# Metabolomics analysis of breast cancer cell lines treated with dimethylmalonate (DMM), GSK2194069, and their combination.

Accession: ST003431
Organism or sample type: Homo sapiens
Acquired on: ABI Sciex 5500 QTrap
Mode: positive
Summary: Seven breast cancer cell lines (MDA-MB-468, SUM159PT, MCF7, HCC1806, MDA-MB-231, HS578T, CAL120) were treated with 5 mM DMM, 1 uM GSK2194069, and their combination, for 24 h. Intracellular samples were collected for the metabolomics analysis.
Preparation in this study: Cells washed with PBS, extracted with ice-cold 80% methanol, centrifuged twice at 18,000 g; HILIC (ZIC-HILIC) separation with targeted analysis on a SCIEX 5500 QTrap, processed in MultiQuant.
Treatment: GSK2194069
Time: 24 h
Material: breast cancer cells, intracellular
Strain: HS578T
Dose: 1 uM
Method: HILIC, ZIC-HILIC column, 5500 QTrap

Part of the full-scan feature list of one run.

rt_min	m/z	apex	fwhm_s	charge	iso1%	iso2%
4.42	69.070	1.9e6	14	-	-	-
4.44	86.096	2.4e6	23	-	-	-
6.37	90.055	1.3e6	15	-	-	-
6.86	122.027	1.1e6	14	-	-	-
6.94	76.039	5.8e5	12	-	-	-
10.21	60.080	2.3e5	17	-	-	-
12.10	60.080	1.3e3	8	-	-	-
